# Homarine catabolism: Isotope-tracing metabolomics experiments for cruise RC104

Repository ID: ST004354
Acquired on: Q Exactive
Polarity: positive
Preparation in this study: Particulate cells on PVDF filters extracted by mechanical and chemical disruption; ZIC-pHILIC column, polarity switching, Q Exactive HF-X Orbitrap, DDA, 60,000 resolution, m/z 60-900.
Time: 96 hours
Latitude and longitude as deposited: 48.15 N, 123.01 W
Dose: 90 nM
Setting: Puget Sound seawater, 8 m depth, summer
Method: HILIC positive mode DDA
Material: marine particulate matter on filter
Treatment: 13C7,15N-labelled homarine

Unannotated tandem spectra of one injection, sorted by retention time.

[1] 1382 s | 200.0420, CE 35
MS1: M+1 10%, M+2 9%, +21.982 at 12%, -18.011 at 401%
# Product m/z | abundance
117.9814 | 56
132.9659 | 134
134.0123 | 78
134.9991 | 107
135.9998 | 478
150.9764 | 376
152.9737 | 79
153.0093 | 104
154.0101 | 556
159.0156 | 500
168.9868 | 74
173.9928 | 68
176.0251 | 75
176.9803 | 169
176.9884 | 52
177.0262 | 1000
194.9869 | 535
200.0423 | 127

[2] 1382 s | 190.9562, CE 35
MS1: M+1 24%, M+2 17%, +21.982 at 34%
# Product m/z | abundance
76.0390 | 31
86.9646 | 22
137.0157 | 21
146.8295 | 19
190.9564 | 1000

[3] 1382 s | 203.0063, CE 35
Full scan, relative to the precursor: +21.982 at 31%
# Product m/z | abundance
100.0249 | 318
118.0352 | 223
128.9538 | 125
136.9966 | 75
155.0069 | 67
156.9748 | 285
156.9959 | 141
161.0964 | 58
174.9857 | 386
177.0258 | 53
179.9122 | 70
179.9812 | 165
179.9908 | 1000
180.0113 | 135
180.0204 | 90
197.9918 | 310
198.0015 | 837
203.0068 | 86

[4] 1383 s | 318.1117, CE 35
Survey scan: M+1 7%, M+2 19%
# Product m/z | abundance
128.0557 | 35
201.0067 | 63
219.0171 | 94
220.1881 | 49
230.0330 | 154
248.0436 | 486
254.0330 | 279
268.0488 | 87
270.0640 | 192
272.0437 | 185
272.0797 | 169
286.0596 | 63
288.0746 | 182
290.0903 | 802
295.0956 | 781
312.9561 | 27
313.1063 | 1000
318.1122 | 81

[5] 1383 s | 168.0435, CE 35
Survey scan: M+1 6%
# Product m/z | abundance
78.0225 | 22
84.0119 | 85
100.0246 | 23
101.0256 | 28
102.0223 | 747
104.0016 | 35
118.0351 | 20
119.0361 | 21
120.0327 | 568
122.0119 | 289
125.0382 | 42
140.0222 | 128
143.0488 | 31
144.0314 | 20
145.0277 | 1000
163.0202 | 47
163.0382 | 339
168.0436 | 75

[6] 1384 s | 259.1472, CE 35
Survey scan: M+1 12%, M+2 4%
# Product m/z | abundance
191.9568 | 155
194.9511 | 110
208.9673 | 180
209.9675 | 312
210.9647 | 114
212.9615 | 146
212.9761 | 625
212.9885 | 1000
215.8317 | 807
230.9431 | 220
230.9992 | 233
235.9707 | 110
235.9921 | 391
236.0044 | 300
248.9435 | 164
253.9679 | 198
253.9806 | 159
254.0154 | 110

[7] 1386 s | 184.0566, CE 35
# Product m/z | abundance
100.0248 | 100
117.0511 | 385
118.0351 | 289
119.9877 | 119
135.0614 | 312
136.0455 | 260
136.9964 | 322
137.9974 | 835
143.0302 | 190
154.0103 | 86
155.0067 | 339
156.0077 | 1000
161.0133 | 268
161.0406 | 559
161.0586 | 163
178.0230 | 116
179.0238 | 520
179.0512 | 204

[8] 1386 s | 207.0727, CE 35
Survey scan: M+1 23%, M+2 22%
# Product m/z | abundance
55.0392 | 179
66.9680 | 208
100.0248 | 231
118.0351 | 259
143.0302 | 1000
150.8394 | 201
161.0405 | 397
161.9802 | 199
198.9712 | 409

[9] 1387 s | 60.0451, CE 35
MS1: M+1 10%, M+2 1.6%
# Product m/z | abundance
60.0451 | 1000
60.0815 | 7

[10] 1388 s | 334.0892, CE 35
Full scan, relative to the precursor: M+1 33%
# Product m/z | abundance
76.0038 | 50
131.1431 | 42
139.0935 | 42
203.9117 | 41
205.1980 | 45
216.9838 | 60
217.1756 | 245
259.8099 | 45
265.8299 | 40
270.0466 | 69
286.0421 | 88
288.0574 | 1000
301.9813 | 60
301.9966 | 56
304.0523 | 79
306.0681 | 742
311.0739 | 74
329.0838 | 86

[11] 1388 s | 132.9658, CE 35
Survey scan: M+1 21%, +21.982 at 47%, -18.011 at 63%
# Product m/z | abundance
72.0814 | 1000
88.0220 | 402
106.9777 | 417

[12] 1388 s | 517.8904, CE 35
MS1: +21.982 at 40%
# Product m/z | abundance
66.0089 | 576
74.9420 | 623
84.9907 | 540
87.9669 | 581
127.0362 | 608
138.8685 | 572
145.0864 | 520
184.0602 | 495
203.8162 | 665
301.9827 | 811
310.9597 | 1000
399.1707 | 685

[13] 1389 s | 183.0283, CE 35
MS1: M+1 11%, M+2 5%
# Product m/z | abundance
118.9862 | 36
134.9989 | 26
135.9998 | 40
136.9963 | 830
142.0520 | 10
153.0094 | 41
154.0101 | 49
155.0068 | 1000
157.0113 | 11
158.0144 | 10
160.0123 | 300
160.0623 | 13
176.0253 | 10
178.0227 | 477
183.0282 | 22

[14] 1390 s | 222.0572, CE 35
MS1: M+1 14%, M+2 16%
# Product m/z | abundance
50.0606 | 17
119.0494 | 29
134.9989 | 20
135.0445 | 16
158.0149 | 62
158.9672 | 21
175.9925 | 23
176.0254 | 1000
178.0141 | 42
189.7892 | 16
194.0361 | 77
195.9416 | 26
196.0253 | 24
198.9710 | 42
199.0414 | 239

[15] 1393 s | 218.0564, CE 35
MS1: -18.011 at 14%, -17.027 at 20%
# Product m/z | abundance
74.0562 | 41
93.0532 | 45
95.0499 | 71
111.9974 | 46
132.9661 | 91
145.0010 | 43
150.9766 | 133
192.9896 | 77
193.9902 | 71
194.9866 | 1000
209.9680 | 61
212.9881 | 172
212.9978 | 818

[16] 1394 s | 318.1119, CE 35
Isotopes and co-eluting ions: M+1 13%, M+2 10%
# Product m/z | abundance
128.0554 | 22
146.0663 | 29
201.0067 | 64
219.0167 | 83
230.0329 | 163
248.0436 | 444
254.0329 | 232
268.0484 | 94
270.0642 | 225
272.0435 | 171
272.0799 | 151
286.0588 | 38
288.0747 | 179
290.0903 | 784
293.0804 | 20
295.0957 | 769
313.1063 | 1000
318.1117 | 87

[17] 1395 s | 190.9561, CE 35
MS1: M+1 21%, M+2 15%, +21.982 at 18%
# Product m/z | abundance
50.9621 | 20
53.0502 | 20
157.8081 | 17
190.9563 | 1000

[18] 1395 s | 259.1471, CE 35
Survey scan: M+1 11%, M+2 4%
# Product m/z | abundance
157.8824 | 112
191.9573 | 182
192.0031 | 126
194.9782 | 228
208.9667 | 133
209.9677 | 583
210.9646 | 178
212.9763 | 676
212.9885 | 1000
219.8824 | 404
230.9325 | 134
230.9989 | 154
235.9712 | 247
235.9919 | 561
236.0046 | 530
241.7803 | 136
253.9786 | 456
254.0149 | 158

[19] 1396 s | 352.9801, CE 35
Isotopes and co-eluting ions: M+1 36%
# Product m/z | abundance
72.8772 | 135
76.0487 | 125
76.0583 | 128
131.1382 | 141
168.8727 | 137
178.9791 | 135
186.8682 | 139
192.9896 | 1000
211.0002 | 834
216.0055 | 945
234.0157 | 821
234.0275 | 181
239.0212 | 259
249.2377 | 160
286.7784 | 140
301.9915 | 634
326.8856 | 157

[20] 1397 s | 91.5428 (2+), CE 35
# Product m/z | abundance
50.8994 | 238
51.4674 | 228
54.9767 | 243
59.6410 | 219
67.5105 | 249
80.0349 | 786
95.3636 | 224
98.5527 | 228
100.0246 | 1000
118.0350 | 906
123.6637 | 289
123.6904 | 277
123.7126 | 298

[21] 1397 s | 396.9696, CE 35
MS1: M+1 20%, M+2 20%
# Product m/z | abundance
66.9675 | 300
67.0349 | 312
69.9520 | 242
75.0751 | 249
188.0856 | 263
192.9896 | 992
206.1271 | 274
211.0004 | 1000
216.0059 | 774
234.0160 | 653
239.0213 | 542
274.9588 | 359
280.7659 | 287
301.9823 | 381
326.8869 | 318
346.1764 | 312
370.8983 | 647

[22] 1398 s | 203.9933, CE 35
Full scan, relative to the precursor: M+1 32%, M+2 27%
# Product m/z | abundance
62.9718 | 18
101.0255 | 23
119.0115 | 19
136.9875 | 66
136.9965 | 36
154.9981 | 1000
160.0036 | 42
160.0118 | 26
163.0193 | 22
173.0087 | 252
178.0141 | 619
180.9089 | 129
180.9924 | 79
198.9196 | 87
198.9881 | 40
199.0026 | 35

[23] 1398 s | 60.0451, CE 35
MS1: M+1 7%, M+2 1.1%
# Product m/z | abundance
60.0451 | 1000
60.0815 | 6

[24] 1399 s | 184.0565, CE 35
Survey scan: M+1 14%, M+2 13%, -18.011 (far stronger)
# Product m/z | abundance
100.0247 | 90
117.0512 | 404
118.0351 | 330
119.9876 | 87
135.0615 | 397
136.0456 | 294
136.9964 | 271
137.9973 | 838
143.0301 | 248
143.0483 | 92
155.0068 | 370
156.0078 | 1000
161.0131 | 281
161.0407 | 680
161.0587 | 117
178.0230 | 98
179.0237 | 500
179.0512 | 245

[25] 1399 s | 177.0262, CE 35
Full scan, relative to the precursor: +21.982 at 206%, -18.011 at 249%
# Product m/z | abundance
73.0512 | 35
78.8785 | 36
135.9914 | 38
135.9999 | 89
149.0233 | 1000
154.0103 | 89
159.0154 | 83
177.0259 | 109

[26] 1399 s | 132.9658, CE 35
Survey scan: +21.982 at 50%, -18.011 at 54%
# Product m/z | abundance
50.8440 | 558
62.2385 | 591
72.0814 | 1000
73.2318 | 522
73.2536 | 487
99.9690 | 617

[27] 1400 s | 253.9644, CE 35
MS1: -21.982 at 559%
# Product m/z | abundance
51.9989 | 41
75.9160 | 46
145.1248 | 44
208.1484 | 46
212.9382 | 1000
216.1525 | 45
230.9485 | 953
248.9466 | 552
253.9648 | 113

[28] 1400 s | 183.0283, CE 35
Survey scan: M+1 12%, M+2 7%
# Product m/z | abundance
118.9861 | 40
134.9988 | 31
135.9917 | 13
135.9998 | 37
136.9963 | 829
142.0521 | 12
153.0095 | 34
154.0101 | 44
155.0068 | 1000
158.0149 | 14
160.0123 | 293
160.0627 | 14
176.0253 | 14
177.0262 | 10
178.0228 | 488
183.0282 | 17

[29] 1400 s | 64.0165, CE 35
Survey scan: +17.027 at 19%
# Product m/z | abundance
50.6593 | 1000
52.6605 | 955
56.8925 | 850
58.5270 | 854

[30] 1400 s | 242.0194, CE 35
# Product m/z | abundance
133.9667 | 54
151.9772 | 59
172.1169 | 57
174.9559 | 62
194.9870 | 236
195.9877 | 1000
212.9874 | 73
212.9976 | 194
213.9889 | 199
213.9983 | 797
218.0026 | 82
218.9663 | 397
219.0036 | 500
219.0314 | 54
234.0160 | 63
236.9477 | 101
236.9681 | 112
237.0151 | 368

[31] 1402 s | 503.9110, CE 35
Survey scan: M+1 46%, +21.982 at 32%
# Product m/z | abundance
58.9655 | 216
61.0592 | 231
72.9142 | 237
72.9951 | 219
126.0901 | 212
129.8740 | 286
172.1757 | 217
181.1771 | 203
194.9007 | 253
208.7843 | 238
212.2173 | 215
214.2585 | 240
218.8162 | 1000
234.9669 | 308
252.9778 | 817
327.6863 | 214
332.1043 | 226
351.3316 | 226

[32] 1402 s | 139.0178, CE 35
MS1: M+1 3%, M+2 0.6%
# Product m/z | abundance
56.9656 | 1000
97.9917 | 263
101.0698 | 129
116.0022 | 567
134.0124 | 336

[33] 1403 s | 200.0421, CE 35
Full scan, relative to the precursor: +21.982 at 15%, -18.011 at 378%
# Product m/z | abundance
132.9660 | 194
134.9636 | 51
134.9988 | 153
135.9917 | 81
135.9997 | 368
150.9764 | 351
152.9737 | 45
153.0094 | 82
154.0103 | 400
159.0156 | 395
168.9871 | 89
176.0255 | 112
176.9802 | 142
176.9884 | 53
177.0263 | 1000
178.0046 | 49
194.9868 | 362
200.0419 | 52

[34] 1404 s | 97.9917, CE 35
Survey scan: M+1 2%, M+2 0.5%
# Product m/z | abundance
56.9656 | 1000
74.9760 | 13

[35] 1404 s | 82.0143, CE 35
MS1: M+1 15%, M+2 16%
# Product m/z | abundance
56.9656 | 22
58.9986 | 26
62.0245 | 40
71.0298 | 1000
77.0090 | 26
80.0350 | 236
82.0143 | 53

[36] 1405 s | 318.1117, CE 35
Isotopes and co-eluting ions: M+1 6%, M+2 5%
# Product m/z | abundance
128.0557 | 33
146.0661 | 31
201.0066 | 45
219.0172 | 96
222.1993 | 28
230.0328 | 129
248.0436 | 455
254.0329 | 226
268.0490 | 70
270.0644 | 188
272.0437 | 132
272.0798 | 158
286.0596 | 49
288.0746 | 150
290.0903 | 721
295.0956 | 740
313.1063 | 1000
318.1122 | 60

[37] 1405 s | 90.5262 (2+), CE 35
# Product m/z | abundance
56.9656 | 344
67.5106 | 144
70.0658 | 41
72.0815 | 1000
73.0848 | 83
75.8999 | 36
76.5158 | 181
79.0185 | 100
79.2998 | 32
88.0238 | 148
92.3107 | 34
93.9142 | 38
106.0974 | 37
129.2978 | 34
147.5926 | 33
156.2479 | 41
156.3710 | 37
160.3705 | 37

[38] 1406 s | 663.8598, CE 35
# Product m/z | abundance
61.0624 | 290
288.9265 | 862
301.9896 | 420
306.9366 | 1000
312.1826 | 299
336.0139 | 307
350.9027 | 396
379.0410 | 328
396.0455 | 324
577.5659 | 353
585.1429 | 365

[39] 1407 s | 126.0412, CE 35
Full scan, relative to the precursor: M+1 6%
# Product m/z | abundance
55.9893 | 58
76.9131 | 54
83.0151 | 79
84.0119 | 75
84.9601 | 219
85.0514 | 185
100.0247 | 143
101.0253 | 891
102.0223 | 815
103.0045 | 58
103.0196 | 141
103.0256 | 543
118.0352 | 93
119.0357 | 689
120.0145 | 191
120.0325 | 499
121.0152 | 1000
121.0360 | 491

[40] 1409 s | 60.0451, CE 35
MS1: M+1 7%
# Product m/z | abundance
60.0451 | 1000
60.0815 | 6

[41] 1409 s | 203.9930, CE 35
# Product m/z | abundance
60.0052 | 20
83.0498 | 28
94.0028 | 24
136.9877 | 63
136.9965 | 36
141.9944 | 21
154.9981 | 1000
160.0042 | 25
160.0120 | 27
173.0087 | 314
178.0141 | 604
180.9088 | 129
180.9769 | 28
191.1138 | 26
198.9196 | 72
198.9879 | 45
199.0026 | 32

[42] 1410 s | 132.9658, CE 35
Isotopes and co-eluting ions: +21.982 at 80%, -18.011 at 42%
# Product m/z | abundance
72.0814 | 1000
86.1164 | 591
105.0703 | 667
124.0052 | 610

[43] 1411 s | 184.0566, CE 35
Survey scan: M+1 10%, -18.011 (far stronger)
# Product m/z | abundance
100.0246 | 146
117.0512 | 603
118.0352 | 348
135.0616 | 516
136.0454 | 392
136.9963 | 238
137.9974 | 853
143.0302 | 331
143.0484 | 180
155.0067 | 316
156.0078 | 1000
161.0133 | 253
161.0407 | 939
161.0590 | 236
178.0231 | 108
178.9340 | 115
179.0238 | 474
179.0511 | 381

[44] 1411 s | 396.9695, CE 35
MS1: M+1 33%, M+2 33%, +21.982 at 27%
# Product m/z | abundance
104.0837 | 264
192.9889 | 312
194.1256 | 249
210.9999 | 382
216.0054 | 445
217.1827 | 498
217.1953 | 1000
217.8716 | 232
226.9045 | 234
234.0159 | 428
274.9603 | 312
301.9781 | 269
301.9946 | 412
308.3298 | 231
326.8867 | 377
370.8982 | 820

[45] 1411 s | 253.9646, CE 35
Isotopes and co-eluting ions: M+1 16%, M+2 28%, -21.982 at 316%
# Product m/z | abundance
91.9890 | 37
125.0445 | 34
171.0616 | 35
212.9383 | 948
230.9488 | 1000
248.9462 | 291
253.9650 | 82

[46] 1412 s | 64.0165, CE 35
# Product m/z | abundance
53.6346 | 1000

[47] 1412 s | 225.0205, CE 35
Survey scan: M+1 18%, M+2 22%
# Product m/z | abundance
96.0813 | 62
116.9887 | 42
134.9989 | 565
153.0094 | 673
154.0104 | 27
158.0149 | 712
175.9926 | 60
176.0255 | 1000
178.0046 | 23
179.0055 | 125
180.9601 | 29
181.0305 | 64
198.9335 | 38
198.9710 | 69
199.0413 | 71
202.0219 | 52
208.1814 | 29
220.9364 | 26

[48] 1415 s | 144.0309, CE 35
# Product m/z | abundance
51.9971 | 328
88.0763 | 1000
103.8465 | 461
114.0773 | 430
138.9935 | 484

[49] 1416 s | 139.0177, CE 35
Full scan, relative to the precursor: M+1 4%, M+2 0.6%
# Product m/z | abundance
56.9655 | 944
59.9842 | 143
88.8636 | 154
97.9918 | 479
116.0022 | 502
134.0125 | 1000

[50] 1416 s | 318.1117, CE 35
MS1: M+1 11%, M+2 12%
# Product m/z | abundance
128.0556 | 40
201.0070 | 77
219.0172 | 90
220.0168 | 39
230.0332 | 107
248.0438 | 441
254.0330 | 263
268.0485 | 71
270.0645 | 188
272.0439 | 126
272.0799 | 187
288.0748 | 163
290.0905 | 731
292.9231 | 192
295.0647 | 35
295.0957 | 721
313.1064 | 1000
318.1115 | 52

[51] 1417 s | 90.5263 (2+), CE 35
# Product m/z | abundance
53.9608 | 36
56.9656 | 434
60.0450 | 38
61.7691 | 31
67.5106 | 135
70.0658 | 63
72.0815 | 1000
73.0847 | 50
73.7180 | 31
76.5157 | 98
79.0185 | 137
85.5210 | 58
88.0237 | 138
96.9310 | 30
105.4388 | 29
154.5306 | 32
164.6613 | 35
173.5826 | 31

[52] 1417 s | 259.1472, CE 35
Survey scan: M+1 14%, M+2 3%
# Product m/z | abundance
50.0486 | 249
179.9452 | 304
212.9888 | 285
213.0297 | 264
218.9562 | 373
219.8757 | 1000
236.9520 | 272

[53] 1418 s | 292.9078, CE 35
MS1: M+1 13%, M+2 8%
# Product m/z | abundance
128.9536 | 1000
226.9364 | 116
266.9291 | 15
288.0574 | 11
292.9078 | 219

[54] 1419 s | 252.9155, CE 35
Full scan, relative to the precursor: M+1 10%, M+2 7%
# Product m/z | abundance
62.9824 | 10
128.9536 | 1000
200.9574 | 16
226.9363 | 244

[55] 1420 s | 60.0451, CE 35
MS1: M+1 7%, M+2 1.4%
# Product m/z | abundance
60.0451 | 1000
60.0815 | 6

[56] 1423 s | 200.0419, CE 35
# Product m/z | abundance
74.0970 | 251
117.9814 | 218
132.9659 | 313
134.0123 | 191
134.9988 | 315
135.9996 | 327
150.9765 | 380
154.0102 | 498
158.0268 | 213
158.9780 | 218
159.0157 | 508
159.0616 | 193
176.9512 | 206
176.9799 | 1000
176.9887 | 583
177.0262 | 952
177.0718 | 195
178.0045 | 226

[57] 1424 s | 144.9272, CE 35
# Product m/z | abundance
62.9298 | 89
71.9434 | 77
72.8882 | 66
72.9655 | 78
76.0855 | 79
97.0080 | 66
120.0329 | 78
121.9663 | 865
137.1799 | 88
140.0136 | 143
144.9274 | 1000

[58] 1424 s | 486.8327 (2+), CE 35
# Product m/z | abundance
128.9536 | 1000
129.9571 | 16
136.3856 | 12
136.6412 | 13
199.2305 | 13
234.9164 | 17
340.8812 | 63
358.8913 | 21
380.8738 | 87
398.8835 | 17
446.8457 | 122
486.8387 | 130
505.8551 | 16
583.7691 | 13
748.4760 | 17
800.7205 | 16
801.7214 | 35
802.7239 | 20

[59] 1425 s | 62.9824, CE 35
# Product m/z | abundance
51.7963 | 11
53.9805 | 11
55.8243 | 10
62.9825 | 1000

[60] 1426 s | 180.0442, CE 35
# Product m/z | abundance
56.9655 | 129
57.0706 | 54
62.9824 | 167
74.0077 | 29
74.0233 | 31
83.0400 | 31
88.0220 | 36
97.9919 | 75
99.9050 | 36
116.0021 | 313
118.9789 | 30
134.0125 | 1000
134.9989 | 65
152.0232 | 224
153.0095 | 77
154.8930 | 31
156.9807 | 160
174.9915 | 358
